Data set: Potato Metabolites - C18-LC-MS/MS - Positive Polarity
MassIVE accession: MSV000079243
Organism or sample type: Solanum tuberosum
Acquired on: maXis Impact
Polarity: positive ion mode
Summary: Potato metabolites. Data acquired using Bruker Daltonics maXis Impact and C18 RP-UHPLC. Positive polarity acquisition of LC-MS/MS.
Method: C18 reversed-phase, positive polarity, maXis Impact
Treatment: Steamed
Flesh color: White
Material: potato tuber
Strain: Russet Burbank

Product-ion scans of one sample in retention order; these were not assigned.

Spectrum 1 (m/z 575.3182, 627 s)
  97.028(6)
  97.098(10)
  98.060(10)
  98.983(12)
  109.029(17)
  114.054(6)
  127.036(16)
  133.099(7)
  144.066(10)
  145.050(10)
  162.076(100)
  163.058(10)
  163.076(10)
  245.225(9)
  261.036(74)
  261.097(6)
  262.046(8)
  262.250(16)
  263.246(7)
  272.255(10)
  280.262(31)
  298.273(26)
  299.276(10)
  314.268(10)
  534.492(17)
  552.496(78)
  553.502(36)
  554.505(7)

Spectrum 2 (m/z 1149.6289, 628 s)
  162.076(15)
  261.036(17)
  552.498(100)
  553.501(39)
  554.502(8)
  598.139(14)
  599.142(4)
  1149.628(20)

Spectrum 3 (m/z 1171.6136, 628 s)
  127.043(7)
  163.057(5)
  204.083(5)
  212.068(6)
  283.012(9)
  289.177(6)
  360.091(8)
  459.051(37)
  460.052(10)
  462.049(5)
  552.491(6)
  553.528(7)
  574.487(7)
  602.110(6)
  620.119(100)
  620.242(7)
  621.120(21)
  665.661(5)
  724.008(5)
  726.740(5)
  790.644(5)
  834.485(8)
  1010.545(8)
  1011.594(7)
  1012.556(5)
  1030.892(7)
  1149.776(5)
  1171.600(61)

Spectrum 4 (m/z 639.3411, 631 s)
  84.043(12)
  95.071(10)
  96.045(14)
  98.984(10)
  102.060(11)
  109.025(14)
  121.099(9)
  126.054(14)
  133.100(10)
  144.069(21)
  158.987(13)
  162.075(46)
  169.013(15)
  197.086(11)
  225.125(10)
  250.268(10)
  256.261(11)
  261.035(39)
  262.252(100)
  263.255(36)
  280.267(22)
  331.085(11)
  369.179(17)
  500.482(46)
  501.481(25)
  518.486(14)
  519.490(13)
  637.393(10)

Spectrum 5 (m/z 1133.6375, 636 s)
  109.102(4)
  162.075(12)
  168.069(8)
  261.031(11)
  298.272(8)
  338.108(5)
  437.072(4)
  536.503(100)
  537.508(31)
  538.512(13)
  539.503(5)
  554.537(4)
  598.134(19)
  599.133(7)
  1133.632(10)

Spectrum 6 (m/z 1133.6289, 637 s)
  90.060(5)
  162.077(14)
  261.036(13)
  263.263(5)
  267.113(6)
  298.272(6)
  536.439(4)
  536.503(100)
  537.506(52)
  538.508(14)
  554.500(5)
  598.145(15)
  599.136(7)
  601.182(4)
  605.495(4)
  1133.642(16)

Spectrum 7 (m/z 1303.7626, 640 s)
  138.053(11)
  168.063(13)
  169.063(8)
  175.113(7)
  186.093(13)
  204.089(12)
  298.280(9)
  321.103(7)
  324.131(8)
  365.114(8)
  382.050(7)
  534.512(8)
  542.962(8)
  636.570(9)
  646.491(8)
  649.563(13)
  664.624(100)
  664.855(9)
  665.631(28)
  666.633(40)
  670.347(8)
  680.625(9)
  692.697(8)
  698.576(9)
  712.816(7)
  761.997(8)
  925.648(7)
  962.214(8)

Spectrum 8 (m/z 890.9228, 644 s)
  99.048(8)
  109.098(6)
  110.060(6)
  126.056(6)
  133.046(7)
  138.055(31)
  139.063(7)
  144.067(7)
  163.056(7)
  168.063(19)
  175.061(6)
  186.075(34)
  187.086(6)
  204.087(43)
  206.101(7)
  224.064(6)
  245.227(8)
  261.035(9)
  262.049(6)
  280.257(9)
  291.196(6)
  366.141(15)
  552.498(100)
  553.502(45)
  554.502(10)
  596.317(8)
  640.142(7)
  802.186(5)

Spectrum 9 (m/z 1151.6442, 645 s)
  162.078(13)
  261.036(18)
  282.279(7)
  300.289(5)
  554.513(100)
  555.516(41)
  556.519(7)
  598.137(13)
  599.135(6)
  600.155(4)
  1151.648(20)

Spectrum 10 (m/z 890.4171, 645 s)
  91.033(6)
  97.028(6)
  99.064(7)
  126.056(6)
  127.041(7)
  138.055(48)
  139.057(15)
  145.054(7)
  163.067(6)
  168.064(15)
  186.077(36)
  204.085(65)
  205.089(13)
  261.036(10)
  263.241(7)
  298.270(7)
  307.086(5)
  366.140(19)
  367.139(8)
  380.122(6)
  490.241(6)
  534.479(7)
  536.045(6)
  552.500(100)
  553.110(6)
  553.503(45)
  554.495(12)
  678.639(10)

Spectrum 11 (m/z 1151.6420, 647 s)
  109.036(5)
  162.077(22)
  225.994(5)
  261.036(22)
  282.283(10)
  300.289(7)
  301.292(4)
  459.052(5)
  460.044(4)
  536.508(6)
  553.492(5)
  554.514(100)
  555.517(51)
  555.590(5)
  555.896(5)
  556.513(8)
  556.583(5)
  598.136(21)
  599.135(9)
  620.120(9)
  620.192(4)
  653.085(5)
  730.531(5)
  788.214(5)
  1151.636(21)

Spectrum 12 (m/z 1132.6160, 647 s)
  119.083(5)
  144.065(5)
  162.077(20)
  245.225(6)
  261.036(25)
  262.041(7)
  262.253(22)
  263.256(8)
  437.065(7)
  516.478(57)
  517.484(23)
  518.487(7)
  534.486(100)
  535.489(41)
  536.495(12)
  598.138(35)
  599.140(8)
  776.500(10)
  952.536(13)
  953.552(7)
  1132.618(24)

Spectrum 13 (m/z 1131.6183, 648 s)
  162.075(27)
  261.037(32)
  262.252(30)
  263.257(7)
  516.477(49)
  517.479(15)
  518.482(6)
  534.487(100)
  535.490(36)
  536.495(9)
  598.136(24)
  599.138(6)
  776.502(9)
  952.541(11)
  953.542(6)
  954.546(4)
  1131.616(25)

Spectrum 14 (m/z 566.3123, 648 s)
  119.090(4)
  126.052(6)
  144.064(10)
  162.076(24)
  245.226(5)
  261.036(21)
  262.047(5)
  262.253(100)
  263.256(26)
  296.259(4)
  350.306(4)
  498.468(7)
  516.476(32)
  517.483(14)
  534.491(6)

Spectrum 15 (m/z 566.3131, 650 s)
  80.049(4)
  93.073(4)
  94.066(4)
  105.069(4)
  109.029(6)
  126.054(6)
  144.065(10)
  162.076(21)
  163.059(4)
  245.224(6)
  261.036(25)
  262.252(100)
  263.257(20)
  292.268(4)
  350.302(4)
  498.474(5)
  516.477(28)
  517.480(11)
  534.482(5)

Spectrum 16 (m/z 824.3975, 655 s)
  97.065(8)
  126.054(8)
  126.079(6)
  127.041(8)
  138.055(70)
  139.057(9)
  144.066(6)
  168.065(34)
  186.075(13)
  187.088(8)
  204.087(59)
  205.087(11)
  261.035(11)
  271.820(6)
  280.262(14)
  280.293(7)
  281.269(6)
  298.277(11)
  299.270(6)
  366.139(20)
  534.487(10)
  534.858(6)
  550.462(7)
  552.499(100)
  553.499(44)
  554.509(12)
  596.822(6)
  780.252(6)

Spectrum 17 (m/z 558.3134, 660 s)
  94.064(10)
  96.041(8)
  96.055(6)
  107.090(7)
  121.086(6)
  127.041(6)
  133.104(6)
  144.065(7)
  145.039(5)
  162.079(14)
  239.014(6)
  261.041(18)
  262.251(100)
  263.255(25)
  265.134(6)
  280.263(8)
  282.296(7)
  379.141(5)
  400.976(6)
  424.315(6)
  478.238(6)
  500.484(27)
  501.482(25)
  504.527(7)
  518.046(7)
  518.496(13)
  524.497(6)
  534.954(7)

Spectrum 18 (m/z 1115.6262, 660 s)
  91.051(6)
  123.118(6)
  138.052(6)
  144.073(6)
  162.075(18)
  162.116(4)
  163.082(5)
  174.086(6)
  261.036(39)
  262.252(18)
  263.252(6)
  280.267(6)
  437.077(6)
  500.481(30)
  501.495(7)
  518.495(100)
  519.497(26)
  520.503(14)
  525.130(5)
  598.135(30)
  599.151(8)
  600.143(8)
  675.856(6)
  680.561(5)
  936.529(6)
  937.542(10)
  980.843(5)
  1115.620(21)

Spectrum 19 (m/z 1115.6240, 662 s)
  83.056(11)
  109.131(14)
  145.054(11)
  162.077(27)
  246.239(11)
  261.040(49)
  262.254(25)
  281.271(9)
  281.740(9)
  326.082(10)
  334.309(9)
  419.843(11)
  500.483(25)
  500.556(12)
  501.487(23)
  502.511(10)
  503.484(10)
  518.489(100)
  519.492(47)
  519.574(11)
  520.507(11)
  598.137(36)
  599.139(12)
  655.532(9)
  659.281(15)
  660.274(13)
  936.540(11)
  962.041(11)

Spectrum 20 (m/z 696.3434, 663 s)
  337.023(9)
  393.085(14)
  469.116(5)
  525.181(26)
  526.183(6)
  581.242(94)
  582.247(27)
  583.249(6)
  637.304(58)
  638.308(23)
  639.311(5)
  659.287(100)
  660.292(6)

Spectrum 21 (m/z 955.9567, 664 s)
  337.021(7)
  393.086(7)
  525.178(16)
  526.184(5)
  581.243(79)
  582.244(22)
  583.245(5)
  637.305(100)
  638.309(41)
  639.309(13)

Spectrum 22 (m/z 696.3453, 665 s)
  100.072(5)
  115.086(5)
  118.090(6)
  162.058(6)
  301.077(5)
  337.028(7)
  338.029(7)
  352.901(5)
  379.323(5)
  393.085(21)
  397.334(4)
  449.164(4)
  469.127(7)
  474.355(4)
  525.180(12)
  526.184(8)
  581.245(69)
  582.244(24)
  583.251(5)
  621.311(5)
  637.304(51)
  638.308(15)
  639.317(4)
  659.287(100)
  660.277(8)
  666.661(5)

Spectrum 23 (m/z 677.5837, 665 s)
  115.087(35)
  133.098(9)
  138.055(20)
  144.066(10)
  168.065(18)
  186.074(7)
  239.048(9)
  298.270(7)
  337.025(11)
  359.303(7)
  377.315(23)
  378.296(17)
  379.304(6)
  393.084(24)
  395.329(19)
  396.331(8)
  397.344(9)
  525.177(33)
  526.184(11)
  552.494(28)
  553.505(9)
  581.243(100)
  582.245(34)
  583.244(8)
  637.305(56)
  638.310(13)
  639.307(8)
  677.584(26)

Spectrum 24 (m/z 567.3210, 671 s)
  96.045(8)
  109.027(7)
  118.991(6)
  122.057(7)
  144.067(25)
  157.983(7)
  162.074(17)
  163.057(6)
  197.139(6)
  203.133(6)
  251.169(7)
  261.037(20)
  262.032(9)
  264.269(100)
  265.271(20)
  265.326(8)
  271.089(7)
  274.258(12)
  282.276(12)
  283.278(6)
  289.127(7)
  310.311(13)
  350.980(8)
  405.184(7)
  489.501(6)
  518.492(23)
  519.491(10)
  520.510(9)

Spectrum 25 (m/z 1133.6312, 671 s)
  95.085(6)
  111.086(5)
  130.057(6)
  144.071(6)
  162.077(20)
  163.062(5)
  248.259(6)
  261.037(28)
  262.048(5)
  262.263(6)
  264.269(21)
  265.266(9)
  279.040(5)
  296.262(7)
  437.079(6)
  518.491(61)
  519.494(16)
  536.502(100)
  537.506(36)
  538.510(7)
  598.136(30)
  599.142(15)
  600.137(5)
  778.508(9)
  779.537(6)
  954.567(16)
  958.590(5)
  1133.629(23)

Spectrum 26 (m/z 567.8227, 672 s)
  84.046(14)
  97.085(9)
  162.075(25)
  162.114(12)
  163.064(9)
  183.099(8)
  199.033(8)
  261.035(14)
  262.248(11)
  264.269(100)
  265.270(17)
  266.860(8)
  270.939(11)
  280.273(8)
  282.280(31)
  283.960(9)
  296.254(19)
  297.013(12)
  310.311(10)
  368.355(8)
  387.843(8)
  435.845(11)
  481.732(8)
  488.501(9)
  501.504(8)
  518.490(36)
  519.497(16)
  536.503(15)

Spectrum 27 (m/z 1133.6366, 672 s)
  121.099(6)
  123.941(6)
  162.075(27)
  163.076(7)
  235.080(7)
  247.238(8)
  261.036(30)
  264.269(28)
  265.269(8)
  266.256(5)
  294.282(5)
  365.118(5)
  506.502(5)
  518.305(6)
  518.493(57)
  519.496(23)
  536.501(100)
  537.507(48)
  538.514(11)
  598.137(23)
  778.523(11)
  779.519(6)
  780.546(8)
  955.561(11)
  956.553(5)
  961.345(5)
  1115.615(5)
  1133.640(26)

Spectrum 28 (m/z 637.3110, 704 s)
  105.074(2)
  133.100(2)
  147.119(8)
  157.096(2)
  159.082(2)
  162.100(2)
  175.021(3)
  190.915(2)
  215.151(4)
  239.048(6)
  269.135(2)
  271.208(5)
  287.154(2)
  295.108(4)
  299.162(2)
  313.124(3)
  351.172(5)
  352.178(2)
  369.186(4)
  394.110(2)
  449.154(28)
  450.156(6)
  451.156(2)
  525.183(2)
  581.251(13)
  582.252(4)
  585.271(2)
  637.311(100)

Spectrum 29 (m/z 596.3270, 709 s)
  96.048(6)
  97.104(9)
  98.059(7)
  98.109(6)
  109.029(13)
  126.053(26)
  127.042(7)
  138.055(100)
  139.056(11)
  144.066(41)
  150.071(7)
  168.067(36)
  169.066(6)
  186.077(20)
  204.088(28)
  245.235(6)
  250.248(7)
  261.036(9)
  262.253(24)
  263.253(8)
  272.254(6)
  280.268(17)
  298.275(16)
  299.273(9)
  534.494(16)
  552.498(77)
  553.504(24)
  554.500(12)

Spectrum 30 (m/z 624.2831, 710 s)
  393.972(5)
  455.988(4)
  475.997(4)
  477.991(8)
  540.009(18)
  558.019(8)
  622.032(100)

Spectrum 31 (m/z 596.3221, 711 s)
  84.046(4)
  98.059(8)
  109.029(5)
  126.054(24)
  127.037(4)
  127.058(4)
  135.119(4)
  138.055(100)
  139.058(5)
  144.065(19)
  168.066(18)
  186.076(15)
  204.085(20)
  261.035(6)
  262.251(8)
  266.246(5)
  280.261(31)
  298.274(16)
  299.274(7)
  534.484(9)
  535.495(4)
  552.499(59)
  553.498(16)
  554.502(5)

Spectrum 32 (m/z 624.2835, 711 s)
  393.971(4)
  477.988(7)
  540.004(15)
  558.017(5)
  622.029(100)

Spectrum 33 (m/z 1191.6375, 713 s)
  81.068(4)
  126.054(8)
  138.053(13)
  168.062(5)
  204.085(15)
  205.087(4)
  298.275(7)
  534.487(5)
  535.485(5)
  552.499(100)
  553.501(39)
  554.501(6)
  988.537(5)

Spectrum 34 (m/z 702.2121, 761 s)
  149.045(24)
  204.060(15)
  207.034(18)
  223.065(62)
  225.049(36)
  266.998(27)
  268.030(18)
  281.053(29)
  282.049(18)
  285.010(50)
  286.999(21)
  297.079(27)
  299.063(44)
  300.064(21)
  341.019(44)
  343.011(18)
  355.070(100)
  356.070(40)
  359.026(35)
  360.025(20)
  361.027(20)
  365.101(15)
  371.100(26)
  372.103(23)
  429.090(32)
  430.091(24)
  445.101(16)
  445.128(21)
